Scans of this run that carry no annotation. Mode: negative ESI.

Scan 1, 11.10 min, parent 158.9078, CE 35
|#|m/z|int|
|-----|-----|-----|
|1|61.9871|100.00|
|2|142.0499|3.92|
|3|116.0706|3.68|
|4|63.9913|2.06|

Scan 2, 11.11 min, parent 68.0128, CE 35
|#|m/z|int|
|-----|-----|-----|
|1|68.0129|100.00|
|2|50.0024|37.11|
|3|65.9973|4.11|
|4|64.6017|3.16|
|5|64.5898|2.78|

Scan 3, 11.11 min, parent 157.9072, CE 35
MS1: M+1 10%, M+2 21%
|#|m/z|int|
|-----|-----|-----|
|1|61.9871|100.00|
|2|157.9072|67.48|

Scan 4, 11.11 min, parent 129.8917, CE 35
|#|m/z|int|
|-----|-----|-----|
|1|129.8918|100.00|
|2|65.0132|1.18|

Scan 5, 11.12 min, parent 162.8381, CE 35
|#|m/z|int|
|-----|-----|-----|
|1|162.8381|100.00|
|2|121.0508|1.11|
|3|59.0126|0.64|

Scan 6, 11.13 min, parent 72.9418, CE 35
|#|m/z|int|
|-----|-----|-----|
|1|72.9418|100.00|
|2|67.3947|8.14|
|3|70.2924|7.50|
|4|55.6622|6.34|

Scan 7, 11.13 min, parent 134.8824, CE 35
|#|m/z|int|
|-----|-----|-----|
|1|134.8824|100.00|
|2|75.0075|18.33|
|3|72.9918|2.06|
|4|89.0231|1.75|
|5|59.0126|1.72|
|6|117.0181|0.61|
|7|71.0126|0.55|
|8|99.9245|0.55|

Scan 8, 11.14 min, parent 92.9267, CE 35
|#|m/z|int|
|-----|-----|-----|
|1|92.9267|100.00|
|2|65.0132|4.86|
|3|89.0433|2.32|
|4|73.0102|2.17|
|5|74.9895|2.01|
|6|65.9972|1.91|

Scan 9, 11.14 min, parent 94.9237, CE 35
|#|m/z|int|
|-----|-----|-----|
|1|76.9687|100.00|
|2|94.9238|9.77|

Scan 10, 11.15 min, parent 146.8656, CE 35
|#|m/z|int|
|-----|-----|-----|
|1|146.8656|100.00|
|2|105.0444|0.75|
|3|106.0397|0.53|
|4|68.0892|0.50|

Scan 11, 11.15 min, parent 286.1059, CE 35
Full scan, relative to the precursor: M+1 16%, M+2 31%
|#|m/z|int|
|-----|-----|-----|
|1|236.1135|100.00|
|2|130.8881|33.67|
|3|132.8853|19.74|
|4|72.9918|16.83|
|5|131.8888|11.38|
|6|88.0756|9.37|
|7|128.8910|7.98|
|8|227.8090|5.42|
|9|214.9256|5.28|
|10|147.0289|5.26|
|11|226.8085|5.21|
|12|228.8056|4.34|
|13|129.8918|3.81|
|14|246.8702|3.51|
|15|250.9030|3.35|
|16|267.8520|3.28|
|17|60.0788|3.19|
|18|60.0812|3.04|
|19|167.0346|2.73|
|20|250.0023|2.66|
|21|176.0433|2.32|
|22|65.0834|2.23|
|23|133.8859|2.18|

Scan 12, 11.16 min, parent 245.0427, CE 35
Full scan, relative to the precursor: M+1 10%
|#|m/z|int|
|-----|-----|-----|
|1|245.0428|100.00|
|2|152.9948|92.72|
|3|78.9578|58.30|
|4|171.0055|37.65|
|5|132.8852|10.38|
|6|130.8880|5.20|
|7|96.9683|5.10|
|8|148.8627|4.93|
|9|186.8817|4.86|
|10|128.8909|4.53|
|11|146.8655|2.58|
|12|134.8824|2.56|
|13|218.1965|2.34|

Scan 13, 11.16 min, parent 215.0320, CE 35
|#|m/z|int|
|-----|-----|-----|
|1|188.8790|100.00|
|2|66.9648|10.01|
|3|189.8797|9.85|
|4|149.1154|6.07|
|5|65.9569|4.46|
|6|144.0079|4.41|
|7|147.0997|3.74|
|8|143.9999|2.41|

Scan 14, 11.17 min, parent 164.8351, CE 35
|#|m/z|int|
|-----|-----|-----|
|1|164.8354|100.00|
|2|121.0283|8.57|
|3|75.0074|1.09|
|4|61.9871|1.08|
|5|149.0083|1.03|
|6|147.0665|0.86|
|7|82.0396|0.74|
|8|120.0836|0.54|

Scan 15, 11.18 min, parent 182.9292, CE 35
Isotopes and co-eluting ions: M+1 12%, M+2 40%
|#|m/z|int|
|-----|-----|-----|
|1|61.9871|100.00|
|2|182.9293|47.14|

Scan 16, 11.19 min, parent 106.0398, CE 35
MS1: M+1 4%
|#|m/z|int|
|-----|-----|-----|
|1|106.0398|100.00|
|2|65.0132|15.26|
|3|64.0180|9.79|
|4|59.9953|2.44|
|5|79.0289|0.70|
|6|89.1215|0.54|

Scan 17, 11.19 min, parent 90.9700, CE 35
|#|m/z|int|
|-----|-----|-----|
|1|90.9700|100.00|
|2|74.9894|7.78|
|3|50.0024|3.45|
|4|59.9660|0.99|
|5|75.9609|0.88|
|6|64.0178|0.67|
|7|69.9942|0.63|

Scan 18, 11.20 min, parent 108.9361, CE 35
|#|m/z|int|
|-----|-----|-----|
|1|67.0289|100.00|
|2|108.9362|28.69|
|3|82.0285|22.13|
|4|68.0130|11.86|
|5|58.0286|8.15|
|6|81.0445|6.79|
|7|50.0024|6.29|
|8|64.0180|4.66|
|9|52.8972|4.58|
|10|79.0289|3.98|
|11|65.0133|3.95|

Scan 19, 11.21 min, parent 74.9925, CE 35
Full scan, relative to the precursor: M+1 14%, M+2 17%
|#|m/z|int|
|-----|-----|-----|
|1|74.9925|100.00|

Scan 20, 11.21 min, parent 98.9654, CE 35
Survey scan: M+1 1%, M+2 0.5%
|#|m/z|int|
|-----|-----|-----|
|1|85.0072|100.00|
|2|63.0641|80.71|
|3|68.9083|79.59|
|4|69.9258|79.30|
|5|51.0641|73.10|

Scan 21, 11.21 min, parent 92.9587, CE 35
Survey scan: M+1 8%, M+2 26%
|#|m/z|int|
|-----|-----|-----|
|1|92.9586|100.00|
|2|73.0102|5.45|
|3|65.0132|4.79|
|4|80.9311|4.30|

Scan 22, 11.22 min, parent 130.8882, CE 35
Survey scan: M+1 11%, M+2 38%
|#|m/z|int|
|-----|-----|-----|
|1|130.8881|100.00|

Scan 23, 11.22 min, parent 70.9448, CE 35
|#|m/z|int|
|-----|-----|-----|
|1|70.9448|100.00|
|2|55.4855|5.26|
|3|67.6074|4.87|
|4|55.6574|4.84|
|5|63.0056|4.55|
|6|57.5053|4.54|
|7|62.0553|4.30|

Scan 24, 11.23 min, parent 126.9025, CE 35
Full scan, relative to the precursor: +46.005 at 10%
|#|m/z|int|
|-----|-----|-----|
|1|126.9024|100.00|
|2|123.6820|2.36|
|3|69.9783|1.89|
|4|75.1576|1.86|
|5|76.3856|1.81|
|6|123.6625|1.77|
|7|101.1751|1.76|
|8|104.0914|1.48|
|9|107.1486|1.39|

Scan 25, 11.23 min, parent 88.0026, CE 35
|#|m/z|int|
|-----|-----|-----|
|1|88.0026|100.00|
|2|77.1096|11.60|
|3|69.0711|10.03|
|4|52.9802|9.64|
|5|66.9451|8.67|

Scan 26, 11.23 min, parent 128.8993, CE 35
|#|m/z|int|
|-----|-----|-----|
|1|128.8909|100.00|

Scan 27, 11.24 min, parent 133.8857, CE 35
|#|m/z|int|
|-----|-----|-----|
|1|133.8859|100.00|
|2|65.0133|1.10|
|3|107.0238|0.98|
|4|74.0223|0.55|
|5|106.0399|0.53|

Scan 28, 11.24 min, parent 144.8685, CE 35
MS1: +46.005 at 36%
|#|m/z|int|
|-----|-----|-----|
|1|144.8686|100.00|
|2|118.0397|6.00|
|3|101.0596|3.63|
|4|83.0489|2.65|
|5|70.0134|0.91|
|6|96.9069|0.80|
|7|136.9787|0.78|
|8|56.9196|0.73|
|9|79.0809|0.71|

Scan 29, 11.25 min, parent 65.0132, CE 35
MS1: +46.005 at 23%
|#|m/z|int|
|-----|-----|-----|
|1|65.0132|100.00|
|2|64.0054|3.52|
|3|64.9690|1.78|
|4|64.9884|1.18|

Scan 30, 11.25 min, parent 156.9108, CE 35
|#|m/z|int|
|-----|-----|-----|
|1|61.9871|100.00|
|2|156.9109|37.87|
|3|93.0526|6.81|
|4|130.0398|3.20|

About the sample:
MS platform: Q Exactive
Run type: pooled QC
Method: HILIC negative mode DDA
Run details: chromatography: HILIC; SeQuant ZIC- pHILIC (150 x 2.1mm,5um); material: Marine particulate matter
Dataset: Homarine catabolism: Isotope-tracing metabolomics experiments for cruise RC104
